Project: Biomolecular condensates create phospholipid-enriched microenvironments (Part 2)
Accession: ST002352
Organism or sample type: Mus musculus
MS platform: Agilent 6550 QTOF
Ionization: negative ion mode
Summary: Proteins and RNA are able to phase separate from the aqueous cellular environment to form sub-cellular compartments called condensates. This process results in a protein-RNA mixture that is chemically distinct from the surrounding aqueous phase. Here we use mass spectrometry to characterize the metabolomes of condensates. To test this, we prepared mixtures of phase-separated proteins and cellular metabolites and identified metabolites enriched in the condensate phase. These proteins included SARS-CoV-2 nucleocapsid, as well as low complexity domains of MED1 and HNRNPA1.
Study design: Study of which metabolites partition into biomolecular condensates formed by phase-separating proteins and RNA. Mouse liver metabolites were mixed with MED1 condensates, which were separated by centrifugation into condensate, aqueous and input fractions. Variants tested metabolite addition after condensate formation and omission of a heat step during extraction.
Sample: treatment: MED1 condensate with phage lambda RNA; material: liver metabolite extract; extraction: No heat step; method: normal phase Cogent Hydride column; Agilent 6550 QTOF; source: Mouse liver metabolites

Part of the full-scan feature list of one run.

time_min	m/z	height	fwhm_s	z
1.37	515.458	2.3e4	9	-
1.37	529.474	2.1e4	9	-
1.37	585.535	2.0e4	28	-
1.37	357.006	1.5e4	79	-
1.37	275.022	1.3e4	12	-
1.37	580.022	1.2e4	17	-
1.37	530.020	1.1e4	6	-
1.39	599.476	4.2e4	6	-
1.39	525.020	1.8e4	45	-
1.39	563.016	1.7e4	62	-
1.39	348.001	1.3e4	16	-
1.39	775.023	1.2e4	27	-
1.40	337.143	4.7e4	5	-
1.40	356.139	4.5e4	4	-
1.40	471.202	3.0e4	8	-
1.40	577.482	2.8e4	4	-
1.40	489.277	2.4e4	9	-
1.40	371.281	2.4e4	6	-
1.42	572.481	2.3e4	5	-
1.42	352.009	1.8e4	43	-
1.44	415.248	4.3e4	6	-
1.44	138.020	4.0e4	6	-
1.44	414.244	3.2e4	5	-
1.44	393.175	3.1e4	5	-
1.44	397.332	2.5e4	4	-
1.45	297.244	4.5e4	4	-
1.45	369.301	3.2e4	5	-
1.45	270.209	2.3e4	7	-
1.45	522.018	1.2e4	4	-
1.47	157.124	4.2e4	5	-
1.47	309.171	4.2e4	4	-
1.47	327.252	3.4e4	6	-
1.47	545.186	3.3e4	5	-
1.47	341.270	3.3e4	8	-
1.47	280.151	3.2e4	5	-
1.47	253.051	3.0e4	7	-
1.47	355.285	2.9e4	4	-
1.47	535.248	2.8e4	9	-
1.47	367.242	2.6e4	4	-
1.47	317.046	2.0e4	7	-
1.47	527.318	1.7e4	26	-
1.47	280.986	1.7e4	10	-
1.47	370.997	1.6e4	21	-
1.47	447.008	1.4e4	36	-
1.49	121.030	4.4e4	5	-
1.49	313.239	3.3e4	9	-
1.49	551.242	3.3e4	8	-
1.49	269.140	3.2e4	5	-
1.49	253.145	2.0e4	4	-
1.50	230.993	3.2e4	17	-
1.50	599.492	3.1e4	5	-
1.50	285.207	2.4e4	6	-
1.50	426.216	2.1e4	11	-
1.50	299.223	2.0e4	4	-
1.50	397.004	1.4e4	34	-
1.50	783.026	1.2e4	8	-
1.50	484.015	1.1e4	10	-
1.52	623.412	4.6e4	8	-
1.52	254.990	2.5e4	31	-
1.52	212.981	1.8e4	60	-
1.52	337.004	1.6e4	37	-
1.52	508.291	1.5e4	8	-
1.52	271.192	1.4e4	4	-
1.52	212.998	1.4e4	11	-
1.52	557.506	1.1e4	13	-
1.52	761.027	1.1e4	9	-
1.53	453.248	4.7e4	4	-
1.53	431.264	3.6e4	4	-
1.53	554.275	2.3e4	5	-
1.53	218.965	2.1e4	33	-
1.53	353.000	2.0e4	20	-
1.53	481.013	1.6e4	63	-
1.53	292.987	1.6e4	15	-
1.53	321.000	1.5e4	10	-
1.53	501.013	1.5e4	46	-
1.53	210.985	1.5e4	4	-
1.53	389.005	1.4e4	24	-
1.53	434.014	1.2e4	11	-
1.53	138.891	1.1e4	9	-
1.53	795.027	1.0e4	7	-
1.55	437.139	3.3e4	6	-
1.55	453.294	1.8e4	7	-
1.55	300.009	1.4e4	10	-
1.55	427.028	1.4e4	14	-
1.55	449.279	1.4e4	5	-
1.55	138.986	1.1e4	5	-
1.55	402.011	1.1e4	7	-
1.55	286.000	1.1e4	7	-
1.57	451.296	3.6e4	11	-
1.57	399.180	3.0e4	8	-
1.57	153.005	2.8e4	5	-
1.57	467.290	2.4e4	9	-
1.57	491.288	2.2e4	11	-
1.57	469.303	1.9e4	11	-
1.57	287.001	1.9e4	51	-
1.57	429.009	1.5e4	42	-
1.57	235.999	1.5e4	11	-
1.57	188.000	1.4e4	9	-
1.57	270.995	1.4e4	10	-
1.57	487.319	1.4e4	4	-
1.57	190.997	1.3e4	8	-
1.57	571.518	1.3e4	10	-
1.57	627.583	1.3e4	9	-
1.57	350.011	1.2e4	8	-
1.57	394.003	1.2e4	11	-
1.57	641.599	1.2e4	10	-
1.57	448.019	1.2e4	8	-
1.58	436.282	4.7e4	13	-
1.58	465.282	4.0e4	7	-
1.58	434.268	3.3e4	11	-
1.58	253.000	2.4e4	13	-
1.58	438.278	1.7e4	9	-
1.58	771.600	1.6e4	4	-
1.58	189.001	1.5e4	7	-
1.58	355.152	1.3e4	10	-
1.58	787.595	1.3e4	4	-
1.58	353.138	1.3e4	4	-
1.58	401.179	1.3e4	5	-
1.58	459.221	1.3e4	5	-
1.58	439.009	1.2e4	17	-
1.60	289.169	3.9e4	5	-
1.60	317.041	3.2e4	4	-
1.60	411.182	1.8e4	5	-
1.60	222.951	1.2e4	8	-
1.60	455.208	1.2e4	5	-
1.60	301.004	1.2e4	6	-
1.60	655.614	1.1e4	9	-
1.62	108.902	4.5e4	22	-
1.62	209.935	4.3e4	14	-
1.62	110.899	4.3e4	22	-
1.62	593.369	3.9e4	6	-
1.62	457.221	3.6e4	8	-
1.62	92.928	2.6e4	19	-
1.62	639.410	2.5e4	5	-
1.62	381.183	2.2e4	4	-
1.62	523.284	2.1e4	7	-
1.62	172.958	1.9e4	28	-
1.62	469.223	1.3e4	7	-
1.62	669.631	1.2e4	7	-
1.62	212.931	1.1e4	9	-
1.63	485.302	2.4e4	4	-
1.63	452.279	2.3e4	10	-
1.63	94.925	1.7e4	15	-
1.63	211.932	1.6e4	10	-
1.63	215.067	1.5e4	21	-
1.63	573.303	1.4e4	6	-
1.63	416.257	1.1e4	4	-
1.65	245.103	2.8e4	4	-
1.65	424.302	2.2e4	4	-
1.65	375.984	2.1e4	26	-
1.65	142.974	1.8e4	5	-
1.65	591.353	1.8e4	4	-
1.65	140.978	1.8e4	10	-
1.65	617.369	1.5e4	4	-
1.67	330.919	2.5e4	4	-
1.67	312.909	1.9e4	4	-
1.67	548.018	1.3e4	14	-
1.67	205.035	1.2e4	10	-
1.67	314.017	1.2e4	16	-
1.68	261.028	4.0e4	6	-
1.68	535.123	3.3e4	13	-
1.68	645.330	3.2e4	4	-
1.68	218.942	2.4e4	35	-
1.68	82.961	1.6e4	7	-
1.70	196.029	4.6e4	8	-
1.70	609.365	4.5e4	4	-
1.70	588.216	4.0e4	5	-
1.70	334.063	3.7e4	4	-
1.70	320.991	2.9e4	22	-
1.70	231.045	2.8e4	5	-
1.70	302.054	2.4e4	4	-
1.70	590.215	2.1e4	5	-
1.72	335.001	4.7e4	28	-
1.72	92.996	3.8e4	108	-
1.72	352.996	3.7e4	35	-
1.72	210.985	3.7e4	20	-
1.72	255.089	3.6e4	4	-
1.72	235.001	3.5e4	9	-
1.72	385.002	3.1e4	73	-
1.72	176.999	3.0e4	101	-
1.72	417.009	2.7e4	70	-
1.72	469.135	2.6e4	4	-
1.72	367.006	2.5e4	73	-
1.72	810.529	2.4e4	5	-
1.72	307.103	2.0e4	63	-
1.72	264.996	1.9e4	12	-
1.72	282.997	1.5e4	11	-
1.72	397.005	1.4e4	30	-
1.72	182.011	1.3e4	9	-
1.73	218.078	3.8e4	66	-
1.73	777.359	2.7e4	7	-
1.73	154.869	2.1e4	6	-
1.73	388.066	2.1e4	6	-
1.73	444.093	1.9e4	6	-
1.73	804.359	1.7e4	7	-
1.73	173.057	1.7e4	16	-
1.73	671.021	1.4e4	9	-
1.73	697.023	1.3e4	9	-
1.73	759.026	1.1e4	7	-
1.73	709.023	1.1e4	8	-
